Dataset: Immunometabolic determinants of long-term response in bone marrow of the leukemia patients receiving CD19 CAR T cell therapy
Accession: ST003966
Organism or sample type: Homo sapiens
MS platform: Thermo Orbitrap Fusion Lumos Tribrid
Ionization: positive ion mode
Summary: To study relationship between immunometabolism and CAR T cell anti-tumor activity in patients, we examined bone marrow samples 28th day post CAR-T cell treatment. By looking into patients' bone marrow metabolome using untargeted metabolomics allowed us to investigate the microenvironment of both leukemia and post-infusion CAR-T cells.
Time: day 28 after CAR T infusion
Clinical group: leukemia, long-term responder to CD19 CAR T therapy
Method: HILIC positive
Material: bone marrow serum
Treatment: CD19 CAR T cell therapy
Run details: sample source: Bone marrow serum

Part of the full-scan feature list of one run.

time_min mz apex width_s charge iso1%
1.70 147.0765 2.9e5 5 - -
1.70 120.0808 1.9e5 51 - -
1.71 568.3394 4.1e5 29 - -
1.71 415.2538 3.5e5 5 - -
1.71 427.3611 2.9e5 21 - -
1.71 195.1105 2.7e5 7 - -
1.71 547.3585 2.6e5 33 - -
1.71 243.6845 2.4e5 13 - -
1.71 606.2856 2.1e5 41 - -
1.72 220.1333 1.1e6 55 - -
1.72 400.3422 9.7e5 146 - -
1.72 131.1179 3.2e5 6 - -
1.72 207.1492 3.1e5 18 - -
1.73 701.5589 6.8e5 78 1 47
1.73 120.0444 2.7e5 24 - -
1.73 246.1523 2.4e5 19 - -
1.73 294.2064 1.8e5 35 - -
1.73 175.0628 1.8e5 10 - -
1.74 130.0862 2.6e5 51 - -
1.74 380.1034 2.1e5 7 - -
1.75 194.1175 9.4e5 64 - -
1.75 312.2234 5.7e5 24 - -
1.75 99.0553 5.1e5 53 - -
1.75 537.1914 2.5e5 11 - -
1.75 332.1493 2.1e5 48 - -
1.76 476.3064 1.9e6 7 1 23
1.76 485.3583 3.8e5 18 1 29
1.76 75.0553 3.6e5 7 - -
1.76 290.2691 2.6e5 8 - -
1.76 229.1993 2.3e5 22 - -
1.77 186.9944 2.4e5 4 - -
1.77 234.1490 2.2e5 20 - -
1.77 354.2274 1.8e5 3 - -
1.78 243.1829 6.6e5 16 - -
1.79 459.2802 1.8e5 8 - -
1.79 223.1118 1.8e5 25 - -
1.80 116.0706 7.2e5 10 - -
1.80 214.1438 5.6e5 7 - -
1.80 264.1729 3.1e5 16 - -
1.80 207.1239 2.7e5 36 - -
1.81 264.1760 4.1e5 46 - -
1.82 154.1226 5.4e5 8 - -
1.82 164.0739 2.4e5 12 - -
1.83 163.1481 3.3e5 10 - -
1.83 156.0682 2.6e5 18 - -
1.83 254.0178 1.9e5 42 - -
1.84 157.0760 1.5e6 29 - -
1.84 102.1277 1.2e6 8 - -
1.84 178.2879 9.9e5 3 - -
1.84 259.1906 3.7e5 8 - -
1.86 241.1799 4.8e5 10 - -
1.86 281.1724 3.0e5 9 - -
1.87 171.0553 3.0e5 21 - -
1.87 158.0794 2.1e5 18 - -
1.87 261.0874 1.8e5 25 - -
1.88 114.0913 1.4e6 16 - -
1.88 219.0571 4.8e5 91 - -
1.88 210.0091 2.6e5 67 - -
1.88 267.0837 2.5e5 36 - -
1.88 564.3588 2.4e5 9 - -
1.89 468.3681 6.6e5 9 - -
1.89 253.0206 6.3e5 67 - -
1.89 397.3100 4.9e5 9 1 40
1.89 181.1588 2.0e5 17 - -
1.89 115.0753 2.0e5 28 - -
1.90 109.0648 1.9e5 33 - -
1.91 250.0253 3.7e5 43 - -
1.92 142.0863 1.8e6 12 - -
1.92 187.1078 1.1e6 12 - -
1.92 253.1435 1.0e6 6 1 15
1.92 170.0811 7.4e5 10 - -
1.92 271.1539 3.9e5 6 - -
1.92 219.1241 3.3e5 9 - -
1.92 194.1036 2.3e5 9 - -
1.92 415.3209 2.2e5 8 - -
1.93 209.0897 4.5e5 7 - -
1.93 104.9923 4.3e5 3 - -
1.93 469.3713 2.5e5 9 - -
1.93 268.9985 2.3e5 2 - -
1.93 357.0689 2.2e5 12 - -
1.93 391.1668 1.8e5 45 - -
1.94 124.0869 1.5e6 8 - -
1.94 376.2330 2.4e5 17 - -
1.94 107.0491 9.1e5 6 - -
1.94 293.1365 2.7e5 8 - -
1.94 232.9981 1.8e5 29 - -
1.95 294.1339 1.4e6 107 - -
1.95 356.0670 1.1e6 10 - -
1.95 132.0443 1.0e6 20 1 13
1.95 222.0956 1.0e6 29 - -
1.95 203.0815 5.7e5 19 - -
1.95 578.2543 3.3e5 41 1 47
1.95 178.0863 2.5e5 9 - -
1.96 300.1344 7.5e5 27 - -
1.96 172.0869 3.5e5 24 - -
1.97 102.1277 1.3e6 6 - -
1.98 204.0655 2.2e5 17 - -
1.98 328.1754 1.9e5 23 - -
1.99 174.0788 7.6e5 20 - -
1.99 209.1172 2.9e5 8 - -
1.99 115.0502 2.5e5 10 - -
1.99 147.0634 2.2e5 18 - -
1.99 136.0618 2.2e5 20 - -
1.99 262.1648 2.0e5 15 - -
1.99 192.1594 1.8e5 18 - -
1.99 396.1988 1.8e5 52 - -
2.00 186.9943 2.4e5 11 - -
2.00 268.9985 2.2e5 3 - -
2.01 104.1070 3.6e5 5 - -
2.01 227.1278 2.5e5 8 - -
2.02 178.2896 6.6e5 7 - -
2.02 154.0692 5.0e5 14 - -
2.02 175.0342 3.1e5 9 - -
2.02 192.0849 3.0e5 15 - -
2.03 130.0651 1.8e6 8 - -
2.03 100.0757 1.4e6 4 - -
2.03 409.1793 1.4e6 6 1 25
2.03 102.1277 1.2e6 3 - -
2.03 233.0923 2.4e5 27 - -
2.03 108.0443 2.2e5 10 - -
2.04 288.2535 1.5e6 109 - -
2.04 132.0443 1.2e6 13 - -
2.04 177.0659 1.1e6 10 1 11
2.04 182.1289 8.6e5 18 - -
2.04 412.3210 8.5e5 4 1 38
2.04 663.4535 5.8e5 96 - -
2.04 255.1129 3.1e5 20 - -
2.04 300.2899 2.2e5 31 - -
2.04 189.0658 1.9e5 34 - -
2.04 155.0532 1.9e5 10 - -
2.05 136.0392 3.5e5 9 - -
2.05 575.2555 2.6e5 95 - -
2.06 271.0142 4.3e5 28 - -
2.06 298.0969 2.3e5 9 - -
2.07 229.0038 1.3e6 81 - -
2.07 211.9931 2.9e5 24 - -
2.07 216.0768 2.6e5 14 - -
2.07 199.1804 1.8e5 20 - -
2.08 100.0756 1.4e6 3 - -
2.08 183.1128 6.8e5 13 - -
2.08 160.0968 6.3e5 10 - -
2.08 146.0793 3.4e5 6 - -
2.08 202.0168 2.9e5 18 - -
2.08 150.0994 2.0e5 28 - -
2.09 96.0443 8.9e5 4 - -
2.09 593.3332 2.8e5 37 - -
2.10 114.0662 2.7e5 46 - -
2.10 191.0704 2.5e5 36 - -
2.11 162.0549 2.5e5 57 - -
2.12 100.0756 1.2e6 2 - -
2.12 350.1577 4.3e5 72 - -
2.12 255.1591 3.5e5 27 - -
2.12 397.9630 1.8e5 41 - -
2.12 319.2844 1.8e5 44 - -
2.13 86.0600 8.9e5 6 - -
2.13 176.0900 5.7e5 26 - -
2.13 264.1464 4.2e5 45 - -
2.14 96.0443 1.2e6 3 - -
2.14 161.0709 3.6e5 28 - -
2.15 107.0491 1.1e6 10 1 10
2.15 251.1755 8.4e5 12 - -
2.15 438.3787 2.5e5 36 - -
2.16 178.2895 7.0e5 3 - -
2.16 256.3000 3.2e5 12 - -
2.16 129.0658 3.1e5 12 - -
2.17 124.0869 8.7e5 7 - -
2.18 276.0979 9.1e5 29 1 22
2.18 230.0041 1.8e5 31 - -
2.19 144.9822 1.5e6 70 - -
2.19 114.0913 1.1e6 11 - -
2.19 285.0945 1.0e6 86 - -
2.19 196.1445 2.4e5 71 - -
2.19 376.2328 2.1e5 8 - -
2.19 191.1543 2.1e5 34 - -
2.19 200.9966 1.9e5 49 - -
2.19 192.1593 1.8e5 6 - -
2.20 266.1626 1.5e6 7 - -
2.20 222.1126 4.6e5 53 - -
2.20 223.1118 4.2e5 8 - -
2.20 247.1481 3.0e5 6 - -
2.20 105.0334 2.0e5 9 - -
2.20 264.1729 2.5e5 13 - -
2.20 199.1076 2.2e5 14 - -
2.20 102.0549 2.0e5 16 - -
2.22 147.0553 1.5e6 65 - -
2.22 100.0756 1.2e6 5 - -
2.22 147.0764 8.1e5 17 - -
2.22 151.0615 3.9e5 10 - -
2.22 84.0807 2.7e5 9 - -
2.23 267.1659 1.8e5 9 - -
2.23 178.2872 6.9e5 6 - -
2.23 157.0608 2.3e5 15 - -
2.23 109.0648 2.0e5 16 - -
2.23 367.2376 1.9e5 81 - -
2.25 124.0869 1.6e6 5 - -
2.25 732.5532 4.2e5 12 - -
2.26 170.0712 1.1e6 43 - -
2.26 148.0393 7.5e5 97 - -
2.26 111.0552 7.0e5 20 - -
2.26 119.0685 1.9e5 10 - -
